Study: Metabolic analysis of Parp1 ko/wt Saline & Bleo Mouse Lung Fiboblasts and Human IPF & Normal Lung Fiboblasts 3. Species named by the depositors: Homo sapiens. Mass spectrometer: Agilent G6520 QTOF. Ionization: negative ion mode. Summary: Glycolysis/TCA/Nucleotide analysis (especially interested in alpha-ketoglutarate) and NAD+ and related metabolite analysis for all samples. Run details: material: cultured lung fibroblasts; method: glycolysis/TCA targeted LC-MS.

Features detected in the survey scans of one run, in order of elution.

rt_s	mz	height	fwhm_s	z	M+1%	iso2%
1035	435.080	6.2e2	6	-	-	-
1036	229.020	6.5e2	12	-	-	-
1037	155.943	7.1e2	10	-	-	-
1038	192.958	8.4e2	11	-	-	-
1038	635.354	7.4e2	16	-	-	-
1038	1007.995	5.5e2	47	-	-	-
1039	176.893	7.0e2	12	-	-	-
1039	116.970	5.9e2	6	-	-	-
1039	196.904	5.7e2	9	-	-	-
1040	289.949	1.0e3	11	-	-	-
1040	359.125	7.9e2	13	-	-	-
1040	219.844	7.3e2	14	-	-	-
1040	248.043	6.9e2	8	-	-	-
1040	133.004	5.7e2	10	-	-	-
1041	171.134	1.0e3	13	-	-	-
1041	193.053	9.5e2	33	-	-	-
1041	270.940	9.4e2	18	-	-	-
1042	173.956	8.4e2	5	-	-	-
1042	192.068	5.0e2	38	-	-	-
1043	209.936	9.7e2	13	-	-	-
1045	121.032	9.8e2	27	-	-	-
1046	248.045	9.1e2	19	-	-	-
1046	345.086	5.4e2	7	-	-	-
1046	488.276	5.0e2	26	-	-	-
1048	299.005	7.9e2	4	-	-	-
1048	197.805	5.9e2	12	-	-	-
1048	940.002	5.5e2	21	-	-	-
1049	346.053	7.9e2	17	-	-	-
1049	269.245	5.5e2	14	-	-	-
1049	176.893	5.2e2	6	-	-	-
1050	513.295	6.6e2	105	-	-	-
1050	250.977	5.3e2	8	-	-	-
1051	129.089	7.7e2	15	-	-	-
1051	635.351	5.6e2	9	1	58	-
1052	310.901	8.3e2	9	-	-	-
1052	174.987	8.2e2	11	-	-	-
1052	635.359	6.8e2	21	1	48	-
1052	211.931	5.9e2	23	-	-	-
1052	978.975	5.5e2	64	-	-	-
1053	177.039	5.5e2	6	-	-	-
1053	271.085	5.5e2	26	-	-	-
1054	984.011	1.0e3	16	-	-	-
1054	274.050	7.5e2	17	-	-	-
1054	503.266	7.1e2	11	-	-	-
1054	133.004	6.6e2	7	-	-	-
1054	235.182	6.1e2	14	-	-	-
1055	257.821	1.0e3	20	-	-	-
1055	1005.964	7.3e2	14	-	-	-
1056	179.858	7.6e2	9	-	-	-
1056	332.910	7.4e2	7	-	-	-
1056	174.860	5.5e2	5	-	-	-
1057	292.892	7.8e2	20	-	-	-
1058	258.835	1.1e3	12	-	-	-
1058	252.838	8.5e2	8	-	-	-
1058	325.019	8.0e2	32	-	-	-
1058	259.917	5.7e2	13	-	-	-
1059	260.836	6.9e2	6	-	-	-
1059	332.915	6.9e2	16	-	-	-
1059	470.255	6.7e2	41	-	-	-
1059	182.857	6.5e2	11	-	-	-
1059	178.857	6.2e2	12	-	-	-
1059	199.168	5.7e2	47	-	-	-
1059	444.237	5.1e2	52	-	-	-
1059	250.981	4.9e2	13	-	-	-
1060	180.857	1.0e3	9	-	-	-
1060	176.858	6.7e2	13	-	-	-
1060	195.811	5.9e2	22	-	-	-
1062	287.912	6.9e2	34	-	-	-
1062	155.945	6.4e2	49	-	-	-
1063	292.888	7.6e2	5	-	-	-
1064	116.970	1.0e3	9	-	-	-
1064	489.277	7.5e2	16	-	-	-
1065	581.952	5.2e2	23	-	-	-
1066	257.823	7.3e2	5	-	-	-
1067	276.930	5.2e2	30	-	-	-
1067	160.842	5.0e2	18	-	-	-
1068	958.237	6.5e2	16	-	-	-
1070	314.904	9.4e2	39	-	-	-
1070	248.042	7.1e2	9	-	-	-
1071	197.808	1.0e3	30	-	-	-
1071	227.200	1.0e3	41	-	-	-
1071	332.913	5.8e2	13	-	-	-
1072	208.068	7.3e2	12	-	-	-
1072	176.892	6.1e2	22	-	-	-
1073	635.355	5.7e2	32	-	-	-
1073	882.023	5.0e2	85	-	-	-
1074	292.889	7.3e2	5	-	-	-
1074	187.098	5.2e2	10	-	-	-
1075	1042.041	1.0e3	243	-	-	-
1075	299.002	7.7e2	27	-	-	-
1075	263.053	7.6e2	61	-	-	-
1075	235.180	6.7e2	18	-	-	-
1075	248.045	6.0e2	15	-	-	-
1075	709.940	5.2e2	109	-	-	-
1075	199.171	5.1e2	12	-	-	-
1076	195.810	6.0e2	34	-	-	-
1078	211.927	5.0e2	5	-	-	-
1079	130.085	5.8e2	25	-	-	-
1081	227.202	1.0e3	19	-	-	-
1081	314.909	5.8e2	6	-	-	-
